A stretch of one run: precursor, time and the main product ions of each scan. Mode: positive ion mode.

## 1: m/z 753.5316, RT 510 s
mz <- c(163.086, 210.127, 267.285, 291.205, 313.288, 314.289, 359.223, 361.110, 370.265, 424.743, 431.139, 441.303, 488.184, 571.752, 577.520, 578.530, 578.689, 579.535, 580.539, 608.604, 624.491, 625.494, 637.465, 638.770, 650.731, 735.516, 751.443, 753.531)
relInt <- c(66, 64, 60, 54, 77, 96, 85, 56, 52, 62, 64, 62, 64, 54, 499, 999, 62, 243, 123, 62, 106, 91, 60, 87, 60, 83, 60, 943)

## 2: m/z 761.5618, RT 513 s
mz <- c(139.036, 261.223, 279.230, 306.244, 307.232, 308.237, 324.253, 325.256, 326.303, 342.261, 343.279, 360.282, 361.278, 454.285, 455.290, 471.303, 518.451, 578.470, 579.487, 591.532, 592.513, 596.490, 614.503, 725.549, 743.550, 744.555, 759.494, 761.559)
relInt <- c(191, 230, 196, 485, 685, 416, 475, 215, 230, 671, 201, 480, 181, 764, 372, 274, 235, 284, 225, 436, 534, 260, 220, 215, 999, 304, 235, 965)

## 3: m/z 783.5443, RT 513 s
mz <- c(184.078, 222.901, 247.259, 289.228, 314.270, 414.298, 539.296, 568.661, 594.491, 613.481, 614.484, 631.500, 636.471, 646.056, 654.492, 655.500, 656.505, 659.755, 701.729, 718.734, 722.516, 746.982, 764.509, 770.510, 780.088, 780.497, 781.543, 783.539)
relInt <- c(30, 18, 20, 18, 22, 20, 21, 24, 21, 88, 36, 27, 27, 20, 114, 38, 32, 18, 23, 23, 20, 22, 20, 20, 20, 20, 23, 999)

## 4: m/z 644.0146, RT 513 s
mz <- c(268.297, 271.995, 299.083, 307.258, 310.316, 339.248, 352.346, 357.281, 359.078, 390.881, 427.006, 431.695, 435.066, 444.154, 487.157, 515.413, 522.893, 554.372, 617.918, 625.483, 627.478, 635.439, 639.511, 640.477, 640.913, 641.476, 641.965, 642.428)
relInt <- c(134, 125, 157, 99, 103, 107, 121, 94, 94, 107, 112, 94, 112, 107, 94, 112, 112, 107, 152, 121, 121, 161, 103, 260, 233, 206, 94, 999)

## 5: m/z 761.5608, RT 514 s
mz <- c(261.237, 279.241, 288.232, 289.228, 306.247, 307.230, 308.233, 313.275, 324.262, 342.269, 343.270, 360.280, 390.266, 435.292, 436.271, 454.282, 455.294, 513.324, 578.479, 591.519, 592.506, 596.498, 597.492, 614.509, 725.537, 743.547, 744.553, 761.559)
relInt <- c(137, 234, 168, 133, 213, 542, 315, 137, 502, 431, 125, 327, 156, 180, 144, 999, 249, 178, 201, 265, 130, 133, 128, 201, 263, 944, 386, 810)

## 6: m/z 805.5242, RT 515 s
mz <- c(149.073, 174.000, 184.081, 216.031, 216.993, 232.063, 245.238, 313.286, 389.229, 412.251, 413.269, 433.272, 455.309, 464.836, 597.334, 656.451, 676.500, 677.506, 717.504, 718.512, 722.481, 781.181, 787.504, 801.556, 802.534, 802.943, 803.529, 805.524)
relInt <- c(62, 77, 127, 82, 67, 52, 46, 44, 55, 57, 65, 51, 88, 47, 47, 55, 108, 77, 62, 60, 47, 46, 67, 78, 70, 47, 90, 999)

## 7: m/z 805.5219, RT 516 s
mz <- c(174.015, 195.006, 198.973, 223.101, 234.032, 292.086, 300.281, 309.172, 317.224, 358.240, 400.238, 425.164, 477.201, 538.266, 542.029, 569.133, 577.477, 636.496, 676.472, 785.499, 787.522, 800.535, 801.546, 802.238, 802.623, 803.516, 803.545, 805.521)
relInt <- c(157, 116, 83, 88, 251, 78, 107, 76, 85, 81, 102, 71, 71, 90, 109, 104, 74, 74, 107, 93, 74, 95, 116, 78, 109, 100, 85, 999)

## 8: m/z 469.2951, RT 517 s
mz <- c(300.889, 315.186, 317.159, 329.148, 343.169, 400.837, 411.242, 426.835, 427.269, 433.193, 453.458, 467.375, 469.299)
relInt <- c(233, 225, 165, 180, 188, 240, 203, 150, 158, 98, 165, 939, 999)

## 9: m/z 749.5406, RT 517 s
mz <- c(213.132, 248.242, 265.249, 266.263, 268.245, 278.914, 305.179, 313.287, 320.265, 339.301, 340.298, 355.716, 410.841, 422.290, 438.249, 441.306, 487.973, 563.550, 575.504, 577.525, 578.532, 579.525, 606.483, 634.250, 701.931, 729.534, 745.511, 747.554)
relInt <- c(29, 37, 76, 29, 33, 28, 32, 75, 45, 31, 45, 59, 29, 33, 39, 58, 39, 32, 140, 999, 456, 77, 30, 30, 29, 69, 30, 41)

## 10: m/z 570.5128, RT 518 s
mz <- c(243.216, 250.272, 256.270, 273.216, 278.248, 279.259, 290.074, 296.263, 297.265, 299.112, 326.306, 344.859, 370.299, 380.367, 414.843, 473.396, 498.292, 529.180, 534.497, 535.492, 550.477, 551.512, 552.496, 553.501, 564.125, 567.356, 568.489, 570.506)
relInt <- c(116, 165, 417, 91, 190, 132, 124, 999, 334, 107, 99, 128, 153, 107, 87, 91, 153, 103, 644, 371, 120, 120, 281, 178, 91, 120, 83, 83)

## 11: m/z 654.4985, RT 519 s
mz <- c(220.084, 237.976, 241.153, 263.143, 313.288, 344.859, 367.254, 375.077, 455.320, 460.846, 461.106, 487.297, 519.328, 521.806, 571.767, 572.529, 575.278, 589.771, 592.490, 596.322, 600.548, 608.761, 634.780, 638.528, 651.447, 652.261, 652.492, 654.502)
relInt <- c(45, 45, 62, 45, 50, 52, 59, 64, 59, 50, 62, 54, 54, 57, 83, 64, 52, 50, 80, 45, 52, 76, 47, 47, 54, 59, 90, 999)

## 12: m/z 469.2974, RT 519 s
mz <- c(69.060, 229.140, 246.088, 282.235, 300.889, 301.188, 313.277, 315.821, 329.006, 329.168, 337.149, 343.157, 380.852, 428.839, 467.378, 469.303)
relInt <- c(91, 176, 85, 183, 124, 150, 72, 52, 111, 281, 104, 111, 111, 163, 496, 999)

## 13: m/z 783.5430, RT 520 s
mz <- c(382.264, 383.264, 414.282, 473.286, 576.464, 577.490, 592.488, 594.486, 595.490, 613.482, 614.480, 618.485, 620.500, 635.503, 636.502, 638.495, 639.495, 654.500, 655.502, 656.501, 657.509, 707.380, 751.833, 765.528, 766.532, 780.529, 781.538, 783.544)
relInt <- c(14, 7, 10, 6, 18, 9, 7, 25, 11, 15, 17, 9, 7, 6, 19, 9, 7, 83, 41, 13, 6, 8, 6, 20, 9, 8, 12, 999)

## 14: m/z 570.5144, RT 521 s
mz <- c(156.184, 219.205, 236.258, 237.219, 261.254, 278.252, 279.254, 284.284, 291.194, 296.262, 297.270, 314.271, 315.278, 327.320, 370.293, 390.844, 411.268, 418.135, 421.788, 470.212, 476.787, 525.294, 534.494, 535.487, 552.503, 553.511, 568.441, 568.859)
relInt <- c(50, 58, 49, 52, 52, 164, 88, 58, 56, 999, 157, 211, 49, 50, 69, 60, 47, 58, 47, 50, 50, 54, 344, 243, 344, 108, 50, 54)

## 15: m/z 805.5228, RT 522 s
mz <- c(174.022, 183.174, 184.076, 192.024, 193.035, 234.042, 258.039, 341.176, 358.239, 359.235, 372.230, 413.271, 486.889, 578.447, 601.470, 676.464, 677.472, 689.238, 696.487, 717.516, 766.940, 783.339, 784.542, 787.513, 788.507, 800.541, 802.664, 805.527)
relInt <- c(44, 24, 45, 37, 24, 55, 27, 29, 42, 36, 25, 44, 32, 27, 28, 47, 56, 41, 29, 24, 26, 31, 42, 47, 32, 24, 38, 999)

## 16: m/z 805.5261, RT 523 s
mz <- c(234.041, 255.037, 281.219, 316.228, 341.206, 358.242, 392.244, 400.263, 417.366, 419.478, 435.371, 518.285, 569.346, 584.284, 620.487, 676.478, 677.483, 717.523, 718.512, 741.313, 787.508, 799.154, 799.550, 800.542, 801.546, 802.562, 803.531, 805.529)
relInt <- c(117, 24, 33, 83, 24, 43, 36, 27, 26, 24, 25, 29, 24, 24, 30, 92, 27, 42, 36, 34, 70, 32, 39, 44, 74, 32, 48, 999)

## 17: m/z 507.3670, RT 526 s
mz <- c(215.119, 283.146, 301.874, 305.172, 321.293, 325.857, 337.149, 338.321, 347.148, 347.231, 349.230, 376.250, 396.269, 400.863, 401.233, 422.807, 434.786, 445.364, 459.451, 462.791, 463.806, 464.946, 474.784, 477.232, 504.430, 505.060, 505.340, 507.359)
relInt <- c(423, 403, 327, 230, 653, 403, 250, 423, 327, 615, 461, 480, 346, 442, 269, 327, 327, 327, 192, 365, 538, 211, 403, 384, 423, 230, 461, 999)

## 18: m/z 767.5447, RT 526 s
mz <- c(168.073, 184.141, 195.012, 208.127, 226.245, 308.231, 347.243, 441.257, 477.274, 500.415, 523.578, 544.838, 576.545, 577.520, 578.530, 580.550, 599.519, 617.534, 618.457, 620.471, 621.489, 638.500, 639.507, 656.304, 744.493, 764.506, 764.987, 767.549)
relInt <- c(24, 22, 69, 25, 22, 40, 29, 32, 23, 24, 26, 25, 28, 86, 45, 22, 40, 30, 23, 58, 24, 132, 37, 23, 29, 33, 46, 999)

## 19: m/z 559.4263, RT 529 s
mz <- c(177.093, 178.099, 180.107, 193.123, 223.136, 224.150, 249.152, 253.147, 265.194, 269.181, 295.193, 296.190, 309.195, 325.199, 326.202, 337.240, 338.236, 367.249, 385.258, 406.768, 409.305, 410.712, 413.292, 414.295, 415.290, 455.335, 545.344, 557.419)
relInt <- c(571, 132, 49, 436, 205, 95, 62, 189, 49, 59, 322, 135, 48, 67, 48, 322, 119, 293, 63, 57, 81, 71, 999, 141, 97, 268, 49, 63)

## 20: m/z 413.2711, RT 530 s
mz <- c(215.259, 236.944, 256.148, 289.163, 299.950, 300.889, 301.148, 302.148, 315.322, 322.860, 328.081, 330.719, 349.230, 384.168, 388.139, 409.215, 410.474, 411.361, 411.478, 413.270)
relInt <- c(20, 24, 75, 48, 26, 68, 332, 99, 17, 43, 36, 36, 20, 27, 27, 15, 104, 66, 32, 999)

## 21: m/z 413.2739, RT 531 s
mz <- c(227.243, 261.120, 300.892, 301.147, 302.150, 303.167, 332.286, 342.116, 346.815, 372.193, 410.473, 411.191, 413.271)
relInt <- c(6, 6, 10, 281, 73, 5, 8, 7, 5, 6, 9, 7, 999)

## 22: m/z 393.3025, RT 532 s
mz <- c(149.028, 150.915, 242.054, 242.918, 261.161, 281.170, 335.197, 391.213, 393.304)
relInt <- c(458, 20, 36, 44, 55, 46, 42, 27, 999)

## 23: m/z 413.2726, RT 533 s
mz <- c(189.026, 191.003, 243.067, 251.750, 256.067, 278.914, 282.814, 299.766, 300.204, 300.886, 301.144, 301.321, 302.148, 303.149, 303.260, 328.740, 335.104, 342.107, 343.240, 347.861, 355.235, 366.362, 388.465, 409.279, 410.286, 410.476, 411.354, 413.269)
relInt <- c(14, 10, 9, 19, 19, 15, 11, 11, 12, 34, 383, 7, 64, 19, 10, 19, 15, 27, 10, 7, 17, 19, 23, 10, 11, 40, 16, 999)

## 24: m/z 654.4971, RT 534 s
mz <- c(257.241, 346.068, 366.326, 375.114, 379.124, 379.236, 382.261, 392.269, 393.292, 400.269, 400.991, 413.258, 515.370, 543.722, 549.341, 558.372, 591.320, 593.445, 605.384, 611.422, 620.249, 636.492, 651.396, 652.016, 652.218, 652.348, 652.515, 654.499)
relInt <- c(44, 50, 53, 46, 42, 69, 46, 50, 48, 53, 40, 40, 46, 40, 42, 59, 42, 46, 42, 46, 74, 40, 50, 57, 86, 48, 147, 999)

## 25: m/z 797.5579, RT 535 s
mz <- c(158.013, 184.092, 198.981, 216.993, 265.246, 275.338, 327.248, 407.244, 413.268, 437.205, 441.302, 481.783, 489.266, 512.239, 603.551, 627.452, 648.457, 650.508, 654.489, 668.516, 669.526, 736.202, 779.536, 780.536, 793.508, 794.519, 795.522, 797.559)
relInt <- c(26, 31, 89, 35, 25, 40, 34, 27, 102, 31, 42, 26, 34, 37, 42, 31, 27, 61, 39, 79, 78, 32, 26, 49, 161, 299, 86, 999)

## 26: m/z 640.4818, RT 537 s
mz <- c(206.081, 253.036, 278.244, 279.159, 291.197, 305.295, 318.204, 319.194, 321.259, 346.863, 393.318, 401.859, 404.816, 441.310, 484.796, 487.185, 489.834, 536.788, 544.377, 555.318, 600.454, 627.526, 636.436, 636.597, 637.401, 637.868, 638.497, 640.480)
relInt <- c(51, 51, 68, 49, 55, 49, 40, 51, 51, 60, 53, 53, 49, 70, 57, 64, 43, 47, 40, 45, 43, 40, 45, 49, 40, 124, 292, 999)

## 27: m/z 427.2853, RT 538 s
mz <- c(139.052, 240.925, 316.126, 320.870, 322.868, 342.851, 345.132, 345.843, 348.384, 360.868, 361.862, 366.240, 387.323, 394.203, 424.349, 424.520, 425.378, 427.287)
relInt <- c(68, 144, 121, 204, 166, 151, 53, 83, 265, 340, 166, 98, 174, 151, 166, 136, 106, 999)

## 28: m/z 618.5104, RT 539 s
mz <- c(152.982, 228.909, 232.928, 251.204, 269.949, 272.265, 308.251, 311.952, 353.951, 355.932, 371.965, 375.027, 393.981, 402.844, 456.003, 475.996, 477.986, 484.852, 540.004, 541.020, 558.014, 572.565, 573.463, 575.859, 581.349, 597.396, 615.470, 618.513)
relInt <- c(16, 16, 23, 18, 25, 34, 42, 17, 17, 17, 21, 15, 15, 16, 33, 21, 38, 16, 53, 16, 19, 17, 25, 20, 16, 16, 17, 999)

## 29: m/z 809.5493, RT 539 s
mz <- c(226.955, 301.093, 315.107, 393.280, 419.348, 429.165, 441.302, 457.208, 523.334, 525.345, 553.262, 582.354, 595.335, 596.353, 625.396, 625.531, 635.407, 676.480, 679.407, 680.427, 683.447, 726.479, 791.543, 805.514, 806.542, 807.517, 807.881, 809.539)
relInt <- c(124, 260, 132, 145, 136, 169, 165, 173, 182, 136, 128, 248, 248, 149, 128, 169, 149, 136, 297, 264, 161, 153, 140, 235, 145, 999, 132, 545)

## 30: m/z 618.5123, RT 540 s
mz <- c(186.963, 247.941, 251.962, 267.942, 282.226, 286.028, 311.218, 316.875, 332.954, 364.283, 373.966, 393.970, 422.801, 467.893, 489.961, 523.360, 527.465, 540.017, 549.669, 558.028, 564.474, 567.279, 580.488, 585.336, 602.424, 610.571, 615.492, 618.515)
relInt <- c(16, 21, 16, 15, 16, 19, 23, 17, 14, 19, 33, 31, 15, 16, 14, 17, 18, 62, 17, 17, 14, 14, 16, 23, 17, 14, 25, 999)

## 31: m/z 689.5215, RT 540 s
mz <- c(209.158, 259.208, 273.122, 300.259, 307.158, 308.903, 314.090, 351.915, 372.242, 394.380, 434.308, 450.261, 515.442, 527.173, 558.748, 603.441, 605.416, 606.781, 618.518, 619.525, 622.713, 643.289, 648.424, 685.962, 686.570, 687.440, 687.554, 689.522)
relInt <- c(82, 82, 76, 62, 84, 65, 68, 59, 93, 62, 65, 79, 62, 59, 73, 79, 62, 70, 259, 222, 68, 62, 76, 70, 70, 127, 144, 999)

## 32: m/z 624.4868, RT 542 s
mz <- c(227.935, 228.986, 248.987, 274.937, 285.177, 287.958, 290.940, 311.951, 329.971, 331.963, 333.954, 393.975, 395.964, 415.974, 416.975, 455.988, 475.996, 477.997, 478.989, 529.840, 540.012, 541.024, 558.026, 559.020, 621.507, 622.036, 622.502, 624.487)
relInt <- c(21, 20, 29, 32, 21, 27, 22, 39, 31, 39, 24, 62, 25, 34, 24, 40, 66, 43, 29, 21, 138, 27, 50, 32, 24, 999, 31, 579)

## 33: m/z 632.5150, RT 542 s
mz <- c(246.118, 254.248, 278.258, 286.028, 289.220, 302.162, 306.249, 307.245, 324.110, 324.263, 325.242, 326.253, 342.268, 343.275, 360.286, 405.959, 434.826, 501.342, 504.788, 532.460, 534.487, 578.489, 596.499, 598.487, 611.391, 614.496, 615.517, 630.502)
relInt <- c(184, 230, 215, 128, 282, 149, 169, 149, 138, 420, 999, 215, 287, 179, 184, 215, 133, 164, 128, 138, 154, 246, 225, 128, 164, 374, 251, 471)

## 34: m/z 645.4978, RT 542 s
mz <- c(301.210, 303.260, 306.187, 311.238, 317.200, 324.248, 325.236, 332.205, 339.266, 350.314, 359.232, 365.143, 374.213, 386.307, 488.325, 512.754, 544.406, 545.463, 547.370, 560.769, 578.769, 580.749, 582.733, 640.914, 642.438, 642.933, 643.480, 645.500)
relInt <- c(42, 46, 46, 48, 72, 42, 64, 39, 39, 50, 64, 39, 57, 50, 48, 46, 59, 37, 40, 59, 37, 44, 39, 53, 48, 42, 112, 999)

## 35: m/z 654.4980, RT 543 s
mz <- c(235.132, 305.161, 319.228, 337.887, 350.135, 371.124, 377.240, 382.260, 439.264, 518.079, 536.434, 556.415, 576.885, 577.482, 586.324, 588.502, 592.509, 593.508, 594.497, 615.559, 629.939, 633.464, 636.506, 637.479, 651.459, 652.452, 652.912, 654.499)
relInt <- c(13, 15, 11, 16, 11, 10, 13, 21, 16, 10, 12, 13, 11, 24, 10, 10, 30, 10, 11, 12, 14, 13, 17, 16, 12, 24, 17, 999)

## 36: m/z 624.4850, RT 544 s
mz <- c(177.100, 243.956, 246.938, 269.945, 290.925, 294.948, 309.952, 311.952, 312.307, 331.954, 336.952, 375.027, 393.979, 413.983, 414.973, 455.994, 457.987, 458.331, 475.997, 477.997, 540.010, 541.020, 558.022, 559.024, 621.545, 622.038, 622.500, 624.491)
relInt <- c(20, 19, 19, 26, 25, 18, 21, 23, 26, 34, 33, 19, 34, 34, 20, 32, 20, 20, 31, 77, 154, 50, 40, 25, 19, 999, 35, 183)

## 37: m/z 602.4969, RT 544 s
mz <- c(166.095, 272.271, 294.242, 295.254, 296.230, 313.261, 327.285, 330.267, 334.276, 335.104, 356.293, 357.293, 404.820, 430.226, 450.247, 501.342, 517.441, 535.224, 549.490, 557.498, 567.507, 579.475, 582.466, 584.474, 585.491, 587.497, 600.376, 600.509)
relInt <- c(403, 645, 919, 387, 387, 419, 355, 322, 355, 580, 338, 435, 387, 387, 322, 371, 338, 322, 419, 596, 435, 322, 322, 613, 500, 355, 419, 999)

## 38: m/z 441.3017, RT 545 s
mz <- c(109.873, 222.920, 228.089, 240.885, 248.152, 258.034, 262.864, 295.287, 307.013, 315.164, 320.870, 327.251, 385.193, 399.932, 426.163, 437.316, 438.534, 439.291, 439.531, 441.302)
relInt <- c(44, 66, 64, 29, 39, 69, 69, 47, 29, 88, 34, 44, 74, 17, 27, 52, 39, 32, 42, 999)

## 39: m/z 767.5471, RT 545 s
mz <- c(194.997, 276.238, 351.055, 362.271, 364.309, 441.300, 497.305, 509.311, 575.503, 577.523, 592.499, 599.520, 604.475, 617.110, 620.495, 621.500, 630.900, 636.484, 638.504, 639.509, 676.445, 677.490, 687.499, 720.700, 727.837, 747.679, 765.516, 767.548)
relInt <- c(30, 28, 29, 34, 34, 32, 24, 70, 50, 87, 34, 32, 27, 26, 138, 24, 27, 24, 119, 73, 24, 24, 24, 23, 23, 28, 193, 999)

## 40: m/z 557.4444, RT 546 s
mz <- c(225.077, 230.048, 233.113, 277.076, 282.257, 299.167, 311.305, 325.247, 344.185, 384.243, 403.817, 409.305, 442.289, 445.781, 450.842, 508.339, 508.979, 509.317, 512.349, 520.466, 522.383, 543.276, 553.607, 554.353, 555.033, 555.408, 555.543, 557.446)
relInt <- c(29, 31, 44, 52, 35, 36, 38, 38, 54, 44, 38, 44, 35, 58, 23, 44, 25, 36, 38, 48, 40, 40, 44, 107, 46, 65, 40, 999)

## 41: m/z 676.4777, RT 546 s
mz <- c(198.224, 227.137, 245.238, 263.215, 276.853, 278.212, 316.226, 317.211, 318.227, 319.221, 348.218, 358.247, 359.248, 377.711, 392.282, 393.204, 449.341, 510.317, 524.775, 544.377, 566.743, 577.528, 582.656, 594.470, 598.347, 673.568, 674.424, 676.481)
relInt <- c(59, 52, 59, 59, 61, 69, 166, 197, 57, 52, 55, 220, 101, 77, 55, 50, 57, 54, 48, 48, 48, 48, 57, 96, 65, 111, 71, 999)

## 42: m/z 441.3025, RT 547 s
mz <- c(215.961, 221.125, 234.068, 262.895, 268.015, 274.123, 276.175, 297.229, 301.121, 303.160, 306.164, 315.171, 316.174, 318.181, 320.049, 344.303, 360.844, 371.161, 379.311, 398.264, 399.282, 409.163, 413.727, 438.396, 438.743, 439.359, 439.504, 441.303)
relInt <- c(17, 25, 10, 24, 19, 23, 22, 23, 22, 42, 18, 156, 36, 41, 49, 21, 15, 12, 17, 21, 30, 29, 8, 12, 11, 23, 81, 999)

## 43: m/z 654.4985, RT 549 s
mz <- c(233.123, 289.217, 293.122, 308.287, 310.305, 317.704, 369.248, 378.269, 383.269, 400.294, 410.247, 444.336, 471.318, 492.249, 495.876, 520.796, 543.499, 592.504, 594.505, 594.611, 611.895, 634.514, 636.475, 637.479, 651.444, 651.533, 652.500, 654.499)
relInt <- c(6, 8, 6, 7, 5, 5, 5, 6, 6, 6, 5, 5, 5, 6, 5, 6, 6, 23, 6, 10, 5, 5, 36, 10, 6, 7, 12, 999)

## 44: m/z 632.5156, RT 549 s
mz <- c(236.248, 261.244, 272.257, 278.255, 289.213, 306.243, 307.232, 313.277, 324.258, 325.244, 326.250, 338.266, 342.272, 343.271, 360.282, 378.291, 413.987, 490.454, 518.447, 560.467, 596.499, 597.509, 614.504, 615.507, 619.059, 629.533, 630.503, 632.514)
relInt <- c(111, 155, 454, 146, 158, 372, 164, 117, 363, 999, 270, 91, 328, 161, 375, 135, 126, 103, 114, 129, 264, 302, 750, 208, 103, 117, 117, 308)

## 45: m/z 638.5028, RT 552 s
mz <- c(147.002, 149.135, 218.931, 262.244, 283.269, 322.860, 324.271, 341.942, 345.298, 363.197, 366.277, 381.188, 394.254, 400.837, 424.822, 441.292, 445.297, 446.791, 464.246, 536.360, 574.483, 618.583, 620.464, 621.504, 634.363, 634.475, 636.528, 638.499)
relInt <- c(22, 13, 15, 21, 24, 13, 14, 12, 21, 14, 21, 12, 13, 12, 15, 37, 15, 13, 21, 17, 13, 13, 13, 17, 13, 13, 41, 999)

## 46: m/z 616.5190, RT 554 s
mz <- c(263.184, 272.260, 289.964, 308.255, 309.258, 310.247, 321.293, 326.275, 327.279, 328.289, 338.274, 344.279, 347.234, 348.182, 377.067, 393.975, 476.008, 558.040, 559.427, 576.517, 580.495, 581.499, 582.502, 597.396, 598.510, 600.557, 613.410, 614.519)
relInt <- c(145, 136, 122, 235, 117, 131, 160, 999, 366, 235, 160, 249, 127, 131, 136, 145, 145, 155, 117, 160, 328, 192, 192, 141, 328, 131, 150, 174)

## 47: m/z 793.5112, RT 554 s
mz <- c(175.002, 198.979, 316.251, 396.358, 437.207, 489.261, 497.311, 511.248, 512.264, 515.283, 537.268, 577.523, 608.510, 613.915, 656.451, 660.480, 687.081, 706.804, 719.212, 719.452, 728.466, 745.328, 755.491, 789.542, 790.523, 790.665, 791.517, 793.512)
relInt <- c(79, 444, 50, 61, 81, 68, 73, 107, 52, 98, 48, 95, 57, 75, 63, 64, 54, 61, 61, 88, 90, 75, 54, 55, 127, 63, 401, 999)

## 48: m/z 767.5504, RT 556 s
mz <- c(176.981, 185.042, 195.005, 251.224, 282.214, 295.265, 348.253, 395.305, 409.034, 425.256, 437.222, 548.952, 549.415, 577.530, 578.509, 598.487, 599.506, 608.761, 620.499, 644.664, 657.710, 661.459, 662.115, 695.949, 753.985, 765.492, 765.705, 767.542)
relInt <- c(96, 110, 185, 92, 175, 99, 86, 120, 113, 99, 150, 103, 103, 202, 110, 113, 164, 92, 144, 120, 116, 89, 92, 103, 99, 116, 144, 999)

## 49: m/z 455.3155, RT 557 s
mz <- c(108.913, 229.980, 265.838, 277.851, 282.878, 300.883, 305.184, 315.162, 316.183, 322.883, 329.177, 330.186, 357.172, 362.820, 391.449, 398.862, 405.291, 413.261, 415.311, 434.348, 452.346, 452.536, 452.658, 453.312, 453.513, 455.318)
relInt <- c(24, 32, 12, 39, 30, 58, 20, 182, 32, 47, 47, 27, 20, 17, 44, 14, 36, 92, 39, 27, 24, 11, 12, 64, 36, 999)

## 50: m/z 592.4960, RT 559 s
mz <- c(173.085, 283.275, 298.252, 300.878, 307.180, 307.258, 309.161, 315.209, 319.160, 337.266, 340.364, 377.290, 414.026, 415.168, 442.311, 455.319, 456.305, 506.451, 526.353, 537.039, 544.463, 574.524, 575.499, 576.502, 589.431, 590.508, 590.880, 592.498)
relInt <- c(7, 9, 7, 6, 7, 10, 6, 6, 7, 6, 10, 8, 7, 8, 8, 23, 15, 6, 7, 8, 10, 6, 8, 8, 32, 9, 9, 999)

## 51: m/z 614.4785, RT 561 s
mz <- c(198.143, 222.027, 255.231, 283.265, 296.299, 298.351, 301.217, 319.251, 330.267, 336.260, 338.086, 358.240, 359.247, 362.865, 365.826, 376.254, 377.293, 398.238, 412.302, 441.299, 445.324, 455.323, 479.030, 596.166, 596.475, 598.494, 611.493, 614.481)
relInt <- c(120, 116, 95, 301, 120, 116, 215, 107, 116, 99, 140, 999, 186, 95, 103, 429, 111, 157, 157, 244, 107, 157, 132, 107, 161, 120, 99, 982)

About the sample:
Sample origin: Cyanobacteria
Instrument: microTOF LC
Preparation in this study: Crude extracts and 75% and 100% MeOH fractions after C8 chromatography; analysed by LC-MS on a microTOF LC instrument.
Study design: Extracts of freshwater cyanobacteria strains from a culture collection were profiled by LC-MS. Crude extracts and selected fractions (75% and 100% MeOH) after C8 chromatography were analysed. No explicit comparison is designed.
Run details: setting: freshwater; material: culture extract; method: microTOF LC
Study: Freshwater Cyanobacteria Crudes and Fractions University of Hawaii at Manoa
